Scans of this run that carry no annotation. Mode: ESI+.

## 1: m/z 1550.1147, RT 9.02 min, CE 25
m/z       I
===================
86.097    47
184.073   1000
744.552   105
806.568   108

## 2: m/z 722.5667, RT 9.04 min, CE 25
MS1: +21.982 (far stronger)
m/z       I
===================
184.073   1000
722.568   104

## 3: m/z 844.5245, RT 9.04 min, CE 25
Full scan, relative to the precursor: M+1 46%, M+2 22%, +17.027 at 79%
m/z       I
===================
86.097    121
162.955   167
184.073   1000
264.268   246
785.450   246

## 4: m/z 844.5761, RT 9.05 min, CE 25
m/z       I
===================
86.097    125
162.955   190
184.073   1000
264.268   211
661.455   45
785.450   266

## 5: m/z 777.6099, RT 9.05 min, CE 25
m/z       I
===================
184.073   1000
185.077   86

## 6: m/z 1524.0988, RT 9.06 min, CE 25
m/z       I
===================
86.097    42
184.073   1000
718.537   96
806.568   99

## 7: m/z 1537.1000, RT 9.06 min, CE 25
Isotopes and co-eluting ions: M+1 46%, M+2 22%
m/z       I
===================
184.073   1000
185.076   66
730.537   68
731.540   57
806.568   63
807.571   72

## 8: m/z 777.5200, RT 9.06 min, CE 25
m/z       I
===================
184.073   1000
185.076   91

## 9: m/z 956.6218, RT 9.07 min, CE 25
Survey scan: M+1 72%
m/z       I
===================
286.990   72
341.305   73
651.533   1000

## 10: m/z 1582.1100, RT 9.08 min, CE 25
m/z       I
===================
86.097    76
184.073   1000
198.089   42
645.485   44
776.560   62
806.568   108
828.549   41

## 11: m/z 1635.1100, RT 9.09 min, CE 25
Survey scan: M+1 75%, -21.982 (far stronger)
m/z       I
===================
86.097    323
146.981   318
184.073   87
198.089   83
623.502   95
624.505   71
645.484   1000
646.487   764
769.476   579
770.479   501
828.549   824
829.552   811
1635.110  41

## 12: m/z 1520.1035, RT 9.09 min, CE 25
m/z       I
===================
86.097    75
104.107   40
184.073   1000
198.089   54
714.544   40
756.552   46
806.568   65

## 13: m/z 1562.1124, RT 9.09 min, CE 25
m/z       I
===================
86.097    41
184.073   1000
756.552   113
806.568   118

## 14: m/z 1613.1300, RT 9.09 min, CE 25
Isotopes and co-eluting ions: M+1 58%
m/z       I
===================
184.073   1000
185.076   59
806.568   117
807.571   113

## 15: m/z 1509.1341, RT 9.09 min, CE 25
m/z       I
===================
184.073   1000
703.574   46
806.568   90

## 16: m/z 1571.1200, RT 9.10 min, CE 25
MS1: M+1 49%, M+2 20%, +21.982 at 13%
m/z       I
===================
86.097    44
184.073   1000
185.076   62
764.557   53
765.561   51
806.568   63
807.571   64

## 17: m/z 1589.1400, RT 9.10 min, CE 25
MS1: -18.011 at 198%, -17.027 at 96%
m/z       I
===================
86.097    43
184.073   1000
185.076   61
782.568   54
783.571   54
806.568   55
807.571   57

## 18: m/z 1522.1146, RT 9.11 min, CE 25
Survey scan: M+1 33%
m/z       I
===================
86.097    78
104.107   49
184.073   1000
185.076   58
198.089   62
716.557   68
806.568   51
1522.111  43

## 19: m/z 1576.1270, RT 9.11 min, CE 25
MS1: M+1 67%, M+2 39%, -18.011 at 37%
m/z       I
===================
184.073   1000
770.568   98
806.568   108

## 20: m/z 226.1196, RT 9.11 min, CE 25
m/z       I
===================
86.097    69
125.000   52
184.073   1000
226.120   523

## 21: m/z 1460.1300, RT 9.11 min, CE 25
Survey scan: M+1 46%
m/z       I
===================
184.073   1000
185.076   66
756.552   47
757.556   52

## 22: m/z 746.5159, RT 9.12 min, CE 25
m/z       I
===================
184.073   1000
185.076   257
186.077   105

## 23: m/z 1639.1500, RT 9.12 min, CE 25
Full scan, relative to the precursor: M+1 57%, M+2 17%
m/z       I
===================
86.097    43
184.073   1000
185.076   60
806.568   59
807.571   55
832.583   55
833.587   57

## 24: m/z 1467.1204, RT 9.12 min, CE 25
m/z       I
===================
184.073   1000
703.573   47
764.557   76

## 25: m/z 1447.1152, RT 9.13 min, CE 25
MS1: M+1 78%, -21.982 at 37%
m/z       I
===================
184.073   1000
703.573   47
744.552   83

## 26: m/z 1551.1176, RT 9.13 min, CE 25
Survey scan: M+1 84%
m/z       I
===================
184.073   1000
185.077   63
744.552   60
745.555   55
806.568   56
807.571   66

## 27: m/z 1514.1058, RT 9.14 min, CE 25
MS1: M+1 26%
m/z       I
===================
184.073   1000
185.076   136
186.077   42
707.541   51
807.571   56
808.574   41

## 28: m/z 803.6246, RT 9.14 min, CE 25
m/z       I
===================
86.097    40
184.073   1000
185.076   87

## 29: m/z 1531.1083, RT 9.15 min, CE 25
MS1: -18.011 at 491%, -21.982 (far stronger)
m/z       I
===================
86.097    261
146.981   162
184.073   377
185.076   46
198.088   85
542.490   794
623.501   53
645.484   537
666.482   1000
725.555   997
769.476   354
828.549   645
1531.110  52

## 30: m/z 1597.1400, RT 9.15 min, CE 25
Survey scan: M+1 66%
m/z       I
===================
86.097    40
184.073   1000
185.076   60
833.587   43

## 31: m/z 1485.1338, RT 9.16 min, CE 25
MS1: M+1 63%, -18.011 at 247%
m/z       I
===================
184.073   1000
703.573   48
782.567   88

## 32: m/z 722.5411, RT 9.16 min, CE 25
m/z       I
===================
86.097    149
104.107   46
184.073   1000
185.077   133
264.268   45
280.263   92
387.288   62
462.797   87
502.497   225
503.501   43
520.508   196
682.448   75
693.011   113
693.512   58
722.549   297

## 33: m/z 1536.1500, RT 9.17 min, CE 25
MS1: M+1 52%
m/z       I
===================
184.073   1000
185.076   63
833.587   46

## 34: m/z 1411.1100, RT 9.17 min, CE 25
m/z       I
===================
184.073   1000
185.076   138
707.541   43

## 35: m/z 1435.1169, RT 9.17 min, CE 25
m/z       I
===================
86.097    45
184.073   1000
703.574   46
732.552   64

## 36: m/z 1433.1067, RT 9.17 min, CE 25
m/z       I
===================
86.097    66
104.107   49
184.073   1000
378.987   48
438.060   101
667.485   47
703.573   54
726.559   48
730.534   66
939.550   41

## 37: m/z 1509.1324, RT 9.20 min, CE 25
m/z       I
===================
184.073   1000
703.573   53
806.568   99

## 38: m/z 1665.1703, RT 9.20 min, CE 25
m/z       I
===================
86.097    43
184.073   1000
185.076   57
832.583   114
833.586   117

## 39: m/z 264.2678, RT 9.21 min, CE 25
m/z       I
===================
82.066    14
264.268   1000

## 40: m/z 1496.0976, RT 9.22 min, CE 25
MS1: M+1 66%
m/z       I
===================
184.073   1000
706.537   107
790.573   111

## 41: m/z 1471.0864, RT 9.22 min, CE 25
m/z       I
===================
184.073   1000
185.076   70
706.537   69
707.540   60
764.557   59
765.561   66

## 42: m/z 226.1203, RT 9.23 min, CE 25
m/z       I
===================
86.097    78
125.000   60
184.073   1000
226.120   535

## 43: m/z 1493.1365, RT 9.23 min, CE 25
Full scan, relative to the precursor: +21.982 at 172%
m/z       I
===================
86.097    41
184.073   1000
703.573   46
790.573   79

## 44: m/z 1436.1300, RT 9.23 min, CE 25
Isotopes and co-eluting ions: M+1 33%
m/z       I
===================
184.073   1000
185.076   70
732.553   41
733.556   43

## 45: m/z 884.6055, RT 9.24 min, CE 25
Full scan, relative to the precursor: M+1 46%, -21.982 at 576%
m/z       I
===================
184.073   59
722.552   10
884.603   1000

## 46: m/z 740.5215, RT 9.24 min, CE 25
m/z       I
===================
184.073   1000
599.502   269

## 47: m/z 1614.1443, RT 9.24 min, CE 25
m/z       I
===================
184.073   1000
782.568   95
832.583   103

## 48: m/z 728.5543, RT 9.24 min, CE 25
m/z       I
===================
86.097    259
146.981   1000
184.073   153
523.471   374
545.452   618
669.445   515

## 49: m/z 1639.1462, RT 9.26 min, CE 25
m/z       I
===================
86.097    42
184.073   1000
185.077   61
806.568   56
807.571   56
832.583   56
833.586   55

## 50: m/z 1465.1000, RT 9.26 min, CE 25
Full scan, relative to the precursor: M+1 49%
m/z       I
===================
184.073   1000
185.076   69
732.553   120
733.556   122
1465.101  43

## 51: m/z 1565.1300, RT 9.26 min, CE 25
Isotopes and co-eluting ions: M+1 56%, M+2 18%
m/z       I
===================
184.073   1000
185.076   63
732.552   76
733.556   65
832.583   67
833.587   80

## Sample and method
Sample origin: Homo sapiens
Acquired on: ABI Sciex 6600 TripleTOF
Sample: strain: PLC/PRF/5 (PLC) hepatocellular carcinoma cell line; genotype: wild type; material: Cultured cells; chromatography: HILIC; ACQUITY UPLC BEH Amide (100 x 2.1mm,1.7um)
Dataset: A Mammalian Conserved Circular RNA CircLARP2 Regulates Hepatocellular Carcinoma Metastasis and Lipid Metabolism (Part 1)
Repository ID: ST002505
